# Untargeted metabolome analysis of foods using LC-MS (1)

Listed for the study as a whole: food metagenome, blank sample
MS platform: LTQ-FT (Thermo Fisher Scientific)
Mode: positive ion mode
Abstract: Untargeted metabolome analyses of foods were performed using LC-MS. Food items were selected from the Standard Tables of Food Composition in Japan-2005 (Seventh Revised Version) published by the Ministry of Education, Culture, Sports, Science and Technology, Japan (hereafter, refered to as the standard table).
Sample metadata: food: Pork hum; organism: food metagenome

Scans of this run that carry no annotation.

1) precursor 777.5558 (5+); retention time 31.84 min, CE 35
> [1959.153,999]
> [1978.684,997]
> [1998.656,997]
> [1994.353,471]
> [1991.146,438]
> [1986.463,221]
> [1919.637,195]
> [1929.586,174]
> [1944.625,171]
> [1969.825,168]
> [1962.198,167]
> [1960.668,160]
> [1866.325,113]
> [766.829,110]
> [1933.823,93]
> [866.503,88]
> [857.539,76]
> [1990.150,74]
> [915.542,72]
> [767.851,69]
> [1149.952,68]
> [709.351,67]
> [886.407,67]
> [1988.334,64]
> [1148.740,64]
> [594.932,62]
> [1979.971,52]
> [612.119,51]
> [1155.068,50]
> [807.767,49]
> [1956.207,48]
> [812.581,48]
> [957.073,47]
> [1999.726,46]
> [728.579,46]
> [989.541,46]

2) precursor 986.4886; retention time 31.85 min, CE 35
> [457.409,999]
> [968.559,714]
> [942.633,282]
> [911.474,224]
> [440.488,128]
> [439.351,116]
> [929.609,81]
> [329.245,73]
> [642.565,64]
> [422.357,60]
> [772.681,59]
> [956.533,54]
> [364.224,49]
> [926.369,46]
> [944.277,41]
> [969.603,41]
> [883.522,41]
> [312.235,37]
> [755.401,37]
> [625.438,35]
> [415.072,34]
> [821.050,34]
> [855.458,33]
> [873.608,31]
> [950.781,31]
> [965.475,29]
> [328.291,23]
> [493.557,22]
> [347.789,22]

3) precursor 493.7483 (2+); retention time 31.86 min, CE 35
> [484.832,999]
> [659.427,936]
> [329.242,469]
> [572.351,389]
> [328.075,318]
> [415.245,310]
> [658.091,277]
> [437.295,250]
> [310.142,162]
> [457.287,158]
> [772.513,106]
> [512.104,100]
> [530.262,92]
> [456.126,90]
> [475.757,87]
> [640.085,59]
> [558.361,55]
> [447.375,53]
> [299.901,47]
> [641.401,45]
> [576.116,45]
> [386.772,39]
> [590.488,35]
> [755.338,35]
> [545.280,35]
> [486.057,35]
> [471.295,30]
> [547.576,30]
> [446.627,28]
> [584.531,28]
> [476.486,28]
> [282.090,23]
> [529.490,21]
> [609.097,21]
> [660.511,21]

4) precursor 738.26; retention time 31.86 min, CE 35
> [589.233,999]
> [703.910,722]
> [697.569,537]
> [720.248,515]
> [726.676,437]
> [696.839,427]
> [724.675,383]
> [722.450,373]
> [728.497,358]
> [633.890,312]
> [705.409,277]
> [723.278,264]
> [699.082,258]
> [725.654,243]
> [700.782,241]
> [685.657,240]
> [706.164,221]
> [292.177,218]
> [635.313,217]
> [712.325,214]
> [729.436,213]
> [711.462,212]
> [637.586,196]
> [688.265,188]
> [690.016,185]
> [707.799,176]
> [716.935,175]
> [721.569,161]
> [662.886,159]
> [629.347,153]
> [674.732,153]
> [693.206,146]
> [692.404,145]
> [536.548,140]
> [702.676,139]
> [699.823,139]

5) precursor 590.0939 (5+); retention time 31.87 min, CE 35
> [557.467,999]
> [736.990,990]
> [553.113,892]
> [1999.753,675]
> [579.527,661]
> [633.875,509]
> [1954.506,504]
> [742.534,448]
> [743.174,410]
> [1888.693,395]
> [736.369,309]
> [722.441,282]
> [574.630,278]
> [1991.189,267]
> [1996.599,252]
> [765.629,250]
> [1973.767,211]
> [347.791,203]
> [1993.225,203]
> [710.330,201]
> [628.435,195]
> [691.289,195]
> [771.858,184]
> [635.427,178]
> [1989.228,164]
> [1983.433,161]
> [516.197,153]
> [548.568,152]
> [425.312,150]
> [500.766,144]
> [657.821,134]
> [1935.118,134]
> [704.700,128]
> [577.907,124]
> [565.261,123]
> [570.021,122]

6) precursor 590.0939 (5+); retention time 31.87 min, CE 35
> [552.990,999]
> [736.642,898]
> [557.465,877]
> [742.662,551]
> [1997.026,524]
> [1954.199,440]
> [634.149,399]
> [737.252,397]
> [1956.748,385]
> [579.151,342]
> [1974.755,260]
> [657.727,257]
> [574.674,253]
> [722.323,242]
> [1955.741,207]
> [635.328,203]
> [1940.181,197]
> [1996.225,189]
> [730.833,179]
> [691.481,172]
> [710.354,160]
> [743.668,157]
> [1997.881,156]
> [765.921,156]
> [575.659,152]
> [704.587,152]
> [660.288,150]
> [581.448,140]
> [578.045,128]
> [698.765,122]
> [566.488,122]
> [771.782,119]
> [723.416,111]
> [572.492,108]
> [361.855,107]
> [1979.135,107]

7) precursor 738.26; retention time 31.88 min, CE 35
> [589.214,999]
> [720.246,430]
> [460.200,170]
> [728.929,151]
> [609.222,133]
> [571.226,109]
> [702.139,102]
> [724.818,102]
> [703.340,97]
> [696.963,86]
> [699.145,74]
> [634.164,72]
> [692.746,69]
> [726.155,69]
> [442.251,65]
> [705.487,58]
> [708.538,56]
> [629.489,50]
> [637.823,50]
> [721.210,50]
> [536.163,48]
> [635.228,43]
> [704.222,43]
> [590.169,42]
> [591.621,37]
> [683.563,34]
> [663.668,31]
> [710.704,30]
> [526.548,29]
> [519.955,29]
> [693.414,28]
> [716.458,28]
> [712.523,27]
> [421.330,25]
> [610.311,25]
> [470.669,24]

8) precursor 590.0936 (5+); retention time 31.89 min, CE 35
> [557.442,999]
> [552.898,996]
> [736.790,920]
> [742.803,545]
> [579.183,488]
> [634.130,412]
> [722.381,325]
> [1979.437,305]
> [580.206,220]
> [1952.198,215]
> [658.018,209]
> [730.640,193]
> [1921.798,193]
> [548.313,179]
> [694.810,178]
> [710.811,177]
> [574.780,174]
> [691.251,162]
> [569.720,153]
> [766.167,151]
> [660.436,148]
> [771.739,133]
> [1917.696,131]
> [723.543,129]
> [1849.167,117]
> [475.849,115]
> [657.353,110]
> [1960.306,105]
> [576.931,104]
> [1938.899,102]
> [514.652,97]
> [704.204,92]
> [347.746,89]
> [635.547,89]
> [685.314,89]
> [425.618,88]

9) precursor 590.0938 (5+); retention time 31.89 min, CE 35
> [552.989,999]
> [557.409,989]
> [736.666,761]
> [1947.190,512]
> [743.011,469]
> [579.330,442]
> [737.441,369]
> [634.080,362]
> [722.394,360]
> [1990.632,360]
> [574.631,274]
> [1986.104,243]
> [742.392,241]
> [730.716,197]
> [660.307,177]
> [691.210,166]
> [1958.917,148]
> [766.412,148]
> [635.163,146]
> [651.730,142]
> [694.347,139]
> [698.762,135]
> [657.919,131]
> [627.983,129]
> [548.263,126]
> [514.630,124]
> [500.867,120]
> [1997.218,115]
> [657.119,114]
> [519.010,114]
> [723.433,108]
> [475.986,107]
> [656.102,104]
> [685.512,104]
> [771.895,104]
> [1995.443,103]

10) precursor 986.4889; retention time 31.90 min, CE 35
> [457.361,999]
> [968.528,675]
> [969.629,320]
> [458.344,243]
> [439.309,196]
> [440.315,190]
> [942.518,137]
> [943.489,104]
> [911.438,85]
> [422.248,82]
> [912.483,82]
> [929.544,80]
> [312.256,72]
> [956.613,71]
> [329.278,67]
> [364.311,59]
> [642.361,53]
> [572.423,52]
> [423.381,43]
> [919.590,42]
> [545.476,38]
> [944.588,38]
> [924.751,36]
> [441.157,34]
> [554.445,28]
> [855.585,28]
> [857.748,27]
> [970.987,27]
> [950.540,26]
> [330.235,24]
> [773.717,22]
> [856.545,22]
> [755.642,22]
> [643.590,22]
> [625.273,21]
> [511.894,21]

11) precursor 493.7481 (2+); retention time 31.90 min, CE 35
> [485.023,999]
> [659.391,669]
> [329.222,444]
> [572.344,302]
> [328.031,290]
> [415.189,261]
> [658.112,239]
> [437.337,188]
> [660.360,150]
> [576.247,143]
> [456.404,135]
> [310.092,118]
> [386.982,95]
> [512.108,88]
> [457.394,87]
> [530.187,87]
> [475.762,69]
> [772.566,64]
> [573.449,57]
> [458.417,47]
> [545.363,43]
> [330.230,38]
> [476.428,37]
> [641.390,34]
> [642.447,33]
> [416.323,28]
> [558.917,28]
> [299.983,26]
> [419.110,25]
> [485.961,23]

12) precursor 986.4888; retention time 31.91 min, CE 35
> [457.355,999]
> [968.557,369]
> [969.597,338]
> [439.360,207]
> [942.480,185]
> [458.397,185]
> [440.245,157]
> [911.611,134]
> [943.515,96]
> [329.203,84]
> [422.176,78]
> [912.486,74]
> [642.531,62]
> [441.414,49]
> [423.283,43]
> [397.203,38]
> [951.278,35]
> [364.233,34]
> [555.292,34]
> [382.342,32]
> [929.519,31]
> [944.526,31]
> [327.935,29]
> [883.569,29]
> [512.113,29]
> [957.600,29]
> [855.565,28]
> [755.565,28]
> [856.540,28]
> [527.792,27]
> [572.342,26]
> [544.997,26]
> [312.263,26]
> [873.847,25]
> [607.280,24]
> [365.302,23]
